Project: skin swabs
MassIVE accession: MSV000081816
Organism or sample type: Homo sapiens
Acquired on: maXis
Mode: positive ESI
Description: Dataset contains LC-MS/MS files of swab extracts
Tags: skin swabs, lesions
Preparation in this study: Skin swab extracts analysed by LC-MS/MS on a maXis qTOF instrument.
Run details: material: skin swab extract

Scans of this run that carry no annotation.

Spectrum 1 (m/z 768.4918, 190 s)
175.093;86,197.098;59,203.131;97,211.149;59,223.109;96,249.066;75,298.877;47,338.219;58,376.231;43,392.893;53,400.847;95,438.023;57,531.247;71,552.751;82,565.634;42,610.828;42,671.062;64,681.362;49,709.354;64,759.479;62,766.446;100,766.499;62

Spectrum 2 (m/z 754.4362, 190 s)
103.042;100,133.089;72,216.145;51,235.119;46,250.169;36,255.156;60,267.162;51,294.904;40,353.208;37,383.734;39,397.239;74,438.211;38,469.907;74,542.900;47,554.034;60,564.924;40,566.256;37,621.383;46,638.978;38,693.383;50,734.419;43,737.419;42

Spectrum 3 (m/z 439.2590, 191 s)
133.090;52,139.043;33,177.114;30,186.114;28,199.134;26,206.125;33,233.065;40,283.177;44,292.174;29,312.174;70,321.166;30,333.683;33,383.214;38,392.869;36,393.208;30,402.164;30,406.712;36,419.754;47,420.253;100,430.749;28,431.763;29,437.231;31

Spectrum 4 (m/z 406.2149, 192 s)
87.046;17,89.060;45,133.085;55,147.034;8,166.091;20,177.108;15,221.136;46,228.114;13,229.214;9,243.119;9,247.093;20,265.159;21,274.224;15,284.179;15,288.894;16,290.173;9,353.166;11,363.319;14,372.182;15,382.262;9,395.722;25,406.217;100

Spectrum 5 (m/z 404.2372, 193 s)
133.088;41,133.123;32,167.053;10,177.110;23,188.101;16,189.123;23,192.063;10,193.052;26,238.063;22,261.132;30,269.135;18,287.145;17,291.089;15,307.143;28,315.150;27,325.233;18,341.057;16,365.089;12,395.227;100,395.689;19,395.739;21

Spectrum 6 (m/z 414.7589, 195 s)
89.060;67,102.070;11,113.061;9,118.030;10,124.081;13,133.087;100,155.097;19,177.113;88,178.114;11,188.103;9,199.128;15,221.140;33,243.150;27,265.164;11,309.192;39,309.690;10,384.229;16,397.247;15,406.250;23,406.750;23,407.763;10,413.200;15

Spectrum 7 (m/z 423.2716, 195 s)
89.064;23,107.050;13,113.055;14,131.071;13,133.087;100,134.086;14,155.096;14,177.112;67,210.118;28,221.143;19,298.166;14,321.125;19,340.240;23,384.243;17,393.246;18,397.242;20,406.253;68,406.752;35,414.761;77,415.271;35,417.234;13,417.741;26

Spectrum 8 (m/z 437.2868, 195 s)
111.117;14,133.085;100,134.097;44,136.103;6,150.027;24,177.111;20,191.009;22,204.124;22,215.103;17,228.133;46,231.127;17,327.038;25,329.098;17,353.215;32,354.216;25,361.883;17,377.290;36,410.147;12,415.252;32,419.751;27,434.947;30,435.045;7

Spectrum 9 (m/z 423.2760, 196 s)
89.061;44,102.070;52,133.085;100,134.092;42,147.067;44,177.115;78,217.109;58,221.139;71,232.128;43,233.065;39,261.106;33,283.059;35,303.155;37,305.160;41,368.144;49,397.203;34,398.240;39,406.241;55,414.760;28,415.268;98,417.226;54,417.740;73

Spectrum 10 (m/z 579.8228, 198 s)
185.080;62,212.149;49,217.104;86,239.144;100,261.130;74,269.109;66,285.121;57,300.216;51,344.246;48,350.199;55,351.428;44,361.182;62,380.716;61,437.238;66,443.208;68,454.250;55,501.229;60,505.263;49,552.829;82,555.312;83,558.261;52,565.281;43

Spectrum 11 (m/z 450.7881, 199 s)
87.045;8,133.086;6,174.040;5,178.121;7,193.051;36,194.050;24,221.129;4,237.075;29,239.085;6,251.114;5,282.103;5,341.317;4,347.139;4,353.219;4,395.183;5,409.133;4,413.198;4,431.188;18,439.255;4,447.767;10,448.204;11,449.271;100

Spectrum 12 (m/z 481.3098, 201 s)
133.087;100,144.052;8,171.066;30,193.083;35,219.074;19,221.096;26,243.152;35,244.937;19,253.121;9,282.906;22,288.926;25,305.202;26,323.082;19,351.107;59,357.236;24,405.188;36,428.262;38,473.813;30,478.272;64,479.342;43,481.316;31

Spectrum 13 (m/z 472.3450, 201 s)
89.060;60,101.060;27,103.076;23,113.058;28,117.090;44,131.067;29,133.087;100,147.099;20,166.086;22,202.049;28,224.097;28,232.129;22,363.137;23,399.111;26,413.021;24,417.229;22,435.219;24,443.244;26,450.277;27,461.256;63,461.724;33,469.781;43

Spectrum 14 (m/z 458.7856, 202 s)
89.062;100,103.041;23,133.087;49,177.111;70,177.888;16,179.129;21,195.120;18,199.135;33,206.841;17,219.130;20,221.135;26,244.115;19,256.116;21,277.159;20,333.170;18,371.226;17,396.739;23,404.810;17,435.238;20,439.227;20,441.267;48,442.294;24

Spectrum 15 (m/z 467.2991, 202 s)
89.060;63,133.087;100,134.092;34,163.121;36,177.115;40,184.106;55,187.151;25,199.123;31,207.110;28,211.100;38,219.124;25,254.148;23,302.182;23,341.184;30,359.187;34,393.162;32,398.250;37,437.238;25,450.262;34,458.776;29,459.299;29,465.787;28

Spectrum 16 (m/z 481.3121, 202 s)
89.055;48,103.043;46,145.025;39,147.102;33,166.086;40,177.111;100,191.104;35,215.056;32,215.140;37,219.117;33,229.081;40,252.147;32,260.018;32,310.187;38,318.002;32,335.146;35,339.303;38,429.901;38,437.148;51,472.825;59,479.251;78,479.753;95

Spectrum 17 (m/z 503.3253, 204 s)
133.087;100,161.084;59,177.110;44,275.097;39,305.240;45,333.173;50,338.024;40,341.200;43,365.215;38,394.203;41,431.056;41,439.748;53,468.289;40,484.291;51,485.301;54,492.262;39,494.266;44,494.822;37,501.063;45,501.246;40,501.781;41,503.328;80

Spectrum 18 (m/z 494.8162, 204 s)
89.062;11,95.050;7,133.086;20,177.114;22,193.050;60,194.049;7,214.155;6,219.127;5,221.147;5,237.075;25,275.065;5,276.156;5,291.162;6,315.130;6,419.214;7,434.060;5,434.336;6,475.232;12,476.225;15,483.278;10,492.236;11,493.299;100

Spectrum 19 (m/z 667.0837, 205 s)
217.103;7,251.059;9,261.135;12,305.172;7,327.205;11,344.232;8,349.178;9,393.214;10,417.214;12,424.213;7,437.404;7,461.261;6,463.261;8,506.281;7,517.255;7,540.009;11,595.318;9,622.031;100,623.030;21,633.031;7,634.357;6,643.845;9

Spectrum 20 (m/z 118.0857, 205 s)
91.053;11,102.055;12,105.423;3,118.087;100

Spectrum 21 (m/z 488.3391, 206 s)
131.071;39,132.073;41,133.088;42,143.111;35,147.099;49,174.098;35,177.110;37,193.049;78,204.949;38,205.124;38,291.175;36,295.144;35,349.020;44,359.173;43,367.197;46,443.914;39,453.020;42,471.315;100,473.318;51,482.314;48,486.311;40,488.341;38

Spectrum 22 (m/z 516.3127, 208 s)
87.048;9,89.060;37,133.087;100,158.085;8,159.105;8,177.112;38,191.123;8,193.050;16,199.128;19,219.125;13,221.136;28,237.076;19,243.145;9,265.167;12,307.173;12,309.191;14,353.217;10,354.220;9,397.257;10,441.274;9,469.424;10,491.015;9

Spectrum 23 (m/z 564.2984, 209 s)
89.060;27,217.080;21,223.143;23,225.062;20,238.166;21,239.124;24,262.125;21,295.209;27,296.201;33,333.061;31,343.117;22,399.867;35,518.263;19,525.270;17,526.977;20,543.315;21,557.823;25,560.831;31,561.295;43,561.395;19,561.827;27,564.306;100

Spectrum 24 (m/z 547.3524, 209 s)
89.062;22,104.045;14,107.071;12,117.093;16,133.086;100,134.090;29,175.101;18,177.111;88,191.936;13,194.136;11,221.139;24,230.149;16,243.143;23,254.165;18,265.158;13,309.190;22,353.216;20,479.306;11,523.184;13,545.294;29,545.819;20,547.359;15

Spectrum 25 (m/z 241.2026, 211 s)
93.069;8,105.908;2,113.986;9,115.036;8,116.975;9,123.117;35,124.120;10,140.150;10,179.864;2,184.135;10,185.118;8,241.202;100

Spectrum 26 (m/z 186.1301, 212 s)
115.055;11,121.081;8,121.098;8,123.115;11,126.055;14,127.091;9,134.964;15,145.102;14,145.934;21,146.109;7,149.102;13,158.017;7,163.117;100,163.969;7,164.118;12,167.112;15,169.122;12,186.133;35

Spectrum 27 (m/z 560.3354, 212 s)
89.061;67,103.041;8,115.074;8,117.096;7,131.073;14,133.087;100,175.094;20,177.116;51,178.114;8,193.050;11,199.128;11,219.128;8,221.140;10,235.162;8,243.156;7,265.166;15,279.148;7,309.217;8,353.217;18,557.822;9,558.813;13,560.338;13

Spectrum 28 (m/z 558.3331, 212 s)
87.043;24,89.064;14,129.988;15,133.086;100,161.120;17,177.111;97,178.116;15,183.107;13,201.119;18,221.148;17,235.154;12,243.150;29,254.142;24,279.210;11,369.250;15,413.185;17,459.279;12,478.912;16,497.341;12,534.774;24,546.831;12,549.745;14

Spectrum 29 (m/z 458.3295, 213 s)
101.064;11,103.081;13,115.081;10,134.091;11,147.100;23,196.055;13,205.139;9,256.114;18,263.183;20,267.171;12,306.170;12,324.020;9,333.174;15,365.255;11,410.171;12,413.211;10,440.296;13,441.305;100,442.320;18,456.313;11,456.343;14,458.330;54

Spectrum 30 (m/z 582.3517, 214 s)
89.062;24,103.040;13,133.086;100,177.114;41,207.127;12,221.129;14,238.079;14,243.148;14,263.151;13,265.158;18,309.674;18,330.922;13,347.724;15,369.151;13,392.215;13,398.867;12,452.309;13,454.656;14,459.186;13,512.964;13,574.736;13,576.339;18

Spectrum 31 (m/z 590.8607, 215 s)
115.078;19,124.080;21,131.068;20,133.085;75,155.103;19,177.115;100,208.141;23,221.135;18,233.065;16,237.073;37,264.904;17,276.168;16,289.168;18,391.472;20,472.312;22,501.954;18,573.123;19,574.346;21,579.382;26,582.853;16,583.341;19,589.307;55

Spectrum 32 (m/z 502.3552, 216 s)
87.041;22,103.066;30,116.918;26,117.089;34,161.117;32,190.085;27,191.119;41,215.131;31,225.120;33,235.152;17,341.204;23,355.128;25,369.245;18,402.188;24,413.038;23,419.068;22,476.994;23,484.284;18,485.338;100,486.127;20,486.340;50,500.331;35

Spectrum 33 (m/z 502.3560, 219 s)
89.061;100,129.102;32,133.094;49,140.108;39,144.004;34,147.104;44,161.116;31,191.135;40,225.025;45,288.072;41,311.210;37,399.174;36,421.142;40,424.692;52,431.015;36,456.298;37,460.897;31,485.345;95,486.360;34,496.765;39,500.296;47,500.350;64

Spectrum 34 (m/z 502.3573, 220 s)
80.948;18,140.067;22,147.094;25,177.112;29,191.119;17,219.123;24,228.127;19,234.142;16,249.166;20,269.194;17,307.179;31,352.232;20,441.276;21,467.188;19,474.181;18,485.332;100,486.130;19,486.335;27,500.299;24,500.350;34,500.744;25,502.351;76

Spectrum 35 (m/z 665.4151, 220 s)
89.062;13,117.052;10,133.088;24,135.093;10,193.048;15,239.147;13,240.123;10,264.108;8,270.083;9,281.099;12,313.094;8,341.843;10,351.205;9,367.154;8,511.323;11,551.202;10,622.024;100,623.046;19,648.431;9,651.314;22,657.419;13,657.906;12

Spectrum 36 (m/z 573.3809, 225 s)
89.074;28,115.075;29,147.103;31,161.131;28,177.112;32,191.132;35,195.023;45,206.140;26,266.063;26,276.692;26,283.849;39,327.104;45,348.100;24,351.241;24,359.155;26,361.839;29,366.221;35,413.275;28,506.251;26,529.373;34,534.261;31,573.382;100

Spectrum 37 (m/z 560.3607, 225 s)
103.040;67,103.077;22,133.089;31,147.061;30,147.107;29,177.090;28,212.044;23,221.144;23,235.144;21,260.939;21,263.153;21,285.119;26,291.237;28,303.086;23,313.141;23,383.223;19,519.246;21,540.374;20,543.317;19,543.363;20,557.223;21,560.362;100

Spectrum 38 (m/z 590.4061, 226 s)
101.060;58,117.042;42,131.070;34,133.085;35,147.100;51,187.029;30,199.131;40,213.143;30,245.116;43,247.120;40,249.131;29,279.184;32,321.237;36,367.080;47,387.177;30,439.839;49,547.351;33,573.334;35,573.383;78,574.393;28,575.408;29,588.396;100

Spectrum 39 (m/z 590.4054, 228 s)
116.072;33,118.093;49,163.028;36,264.092;63,312.095;25,313.188;32,352.874;30,359.371;26,374.202;26,376.174;29,386.976;29,412.171;35,457.139;26,487.308;32,492.239;27,534.112;26,573.355;48,578.834;43,587.236;39,588.264;36,588.422;30,590.407;100

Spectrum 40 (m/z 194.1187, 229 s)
135.047;25,167.035;22,174.834;5,194.115;100

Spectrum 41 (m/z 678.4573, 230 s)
133.088;97,219.101;51,244.056;70,247.104;50,332.176;45,388.182;38,421.185;67,434.016;50,476.208;49,572.393;42,586.984;68,587.345;40,593.105;63,602.312;51,631.376;49,635.123;40,641.289;48,663.392;47,667.371;37,668.368;57,674.893;49,676.461;100

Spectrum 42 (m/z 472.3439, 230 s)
83.053;34,102.062;23,132.072;21,133.085;14,161.115;17,201.160;27,205.141;15,219.153;17,227.152;32,228.119;29,265.167;20,271.127;15,353.215;16,384.978;16,391.184;23,425.284;19,428.171;24,451.101;19,453.164;20,455.323;85,465.192;16,472.341;100

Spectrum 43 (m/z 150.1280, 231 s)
91.056;26,117.049;30,119.088;33,150.131;100

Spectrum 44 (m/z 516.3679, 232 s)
89.063;9,103.074;17,161.115;12,192.128;17,193.052;12,205.151;14,206.142;9,233.168;15,235.218;14,254.007;15,311.271;11,318.760;11,340.233;9,382.263;10,441.654;12,442.231;9,499.348;100,501.348;11,505.879;15,514.241;10,514.331;13,516.374;71

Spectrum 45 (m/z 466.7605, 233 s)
89.060;65,133.085;92,146.092;28,147.100;27,188.105;31,191.117;37,193.048;92,207.172;30,221.087;29,221.146;23,233.075;26,237.078;100,255.207;25,265.158;20,292.074;37,317.202;22,347.152;27,363.185;26,405.126;21,433.119;22,450.757;25,465.205;27

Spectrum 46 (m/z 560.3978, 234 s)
101.065;11,103.039;12,103.078;11,132.072;12,133.085;16,187.082;8,211.235;8,216.978;8,219.164;12,243.153;8,263.180;8,307.198;8,309.186;9,328.872;15,337.112;8,396.177;9,467.316;10,543.367;22,543.414;19,544.373;26,552.298;9,560.401;100

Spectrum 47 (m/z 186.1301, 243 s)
85.069;27,89.042;23,98.963;17,128.097;18,128.949;33,130.010;7,145.099;17,145.932;32,161.946;27,163.116;25,164.119;20,181.122;17,186.133;100

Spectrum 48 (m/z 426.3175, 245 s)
103.075;38,118.096;19,175.128;11,209.146;10,231.141;13,233.177;14,323.093;10,343.031;20,375.202;12,381.362;23,389.231;11,394.802;3,406.192;12,423.155;12,424.274;8,426.321;100

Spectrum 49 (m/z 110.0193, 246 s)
99.014;31,100.024;12,110.020;100

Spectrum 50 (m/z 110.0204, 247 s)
97.520;26,98.013;24,98.512;100,110.019;43

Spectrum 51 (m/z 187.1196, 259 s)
145.105;100,146.114;98,163.109;60,169.120;37

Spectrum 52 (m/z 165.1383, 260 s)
82.065;22,84.092;11,84.958;10,96.079;10,96.088;12,100.927;12,111.117;68,112.124;20,125.983;9,138.130;100,139.133;24,146.094;8,156.132;11,165.141;50

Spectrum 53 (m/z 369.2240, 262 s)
87.050;16,138.105;13,147.081;19,167.028;31,227.160;14,229.121;12,231.179;12,242.094;11,244.107;18,259.120;100,287.199;25,289.212;12,295.194;13,305.071;100,305.214;17,306.074;22,307.093;15,323.082;62,331.194;21,333.216;14,334.208;14,351.237;20

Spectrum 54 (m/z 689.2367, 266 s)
133.086;54,155.099;43,163.101;25,177.109;28,222.160;31,244.093;25,253.148;30,323.175;28,345.175;27,355.184;32,356.198;23,358.167;30,390.120;45,391.166;24,391.200;32,403.217;24,485.088;28,515.211;30,546.762;23,615.240;41,686.442;26,689.227;100

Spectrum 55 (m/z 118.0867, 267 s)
82.720;3,88.833;3,91.059;11,118.088;100

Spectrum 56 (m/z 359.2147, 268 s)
143.089;17,145.124;16,187.152;23,201.165;12,240.239;12,242.143;15,254.204;27,255.214;15,270.244;13,276.210;14,281.118;13,284.161;16,289.143;17,292.201;18,311.225;21,314.072;11,317.248;16,341.209;26,342.209;12,343.259;13,357.203;100,359.213;77

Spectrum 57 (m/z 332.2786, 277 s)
91.054;26,123.052;32,135.116;19,153.098;23,173.059;19,173.133;33,173.157;20,179.105;26,187.074;18,203.106;22,211.149;19,225.163;19,229.120;19,231.142;39,240.229;17,241.185;18,243.208;23,272.193;22,287.199;100,288.201;26,303.194;19,332.276;64

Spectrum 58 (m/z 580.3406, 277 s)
89.060;80,133.085;53,145.070;26,177.079;32,177.110;29,193.048;37,199.122;30,203.126;59,210.121;28,222.183;22,228.119;100,228.174;28,229.120;43,237.077;46,237.108;22,254.211;45,281.055;23,306.139;27,353.170;28,373.200;47,541.234;25,578.476;23

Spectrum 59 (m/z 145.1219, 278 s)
87.045;58,89.062;68,100.077;30,102.938;34,103.073;44,121.965;54,127.110;100

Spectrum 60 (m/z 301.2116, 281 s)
85.092;9,127.075;7,148.119;8,165.096;11,173.136;10,206.126;9,240.231;100,241.236;23,255.211;24,285.142;12,285.191;10,299.301;9

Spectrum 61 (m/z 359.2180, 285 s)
105.034;4,159.084;18,183.171;13,185.131;8,185.162;4,185.928;7,254.215;12,266.976;11,273.082;13,278.810;7,294.970;4,341.219;14,342.208;12,343.195;10,348.266;11,349.058;11,357.147;15,357.196;22,357.248;9,359.215;100

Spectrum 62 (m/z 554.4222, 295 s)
131.049;3,177.111;3,184.043;3,193.050;3,207.145;3,220.153;4,242.250;11,244.080;3,256.262;3,286.275;7,303.908;3,339.301;4,357.198;3,371.234;3,374.328;3,388.357;3,404.324;3,440.113;3,469.300;3,552.344;3,552.404;8,554.425;100

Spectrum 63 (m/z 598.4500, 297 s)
89.063;5,130.092;4,133.088;7,146.091;5,184.042;4,195.115;4,201.146;4,212.141;4,275.162;4,299.200;4,308.205;4,374.323;5,391.230;4,418.359;8,419.358;4,426.272;6,432.370;5,507.294;4,582.317;5,595.340;4,596.368;6,598.451;100
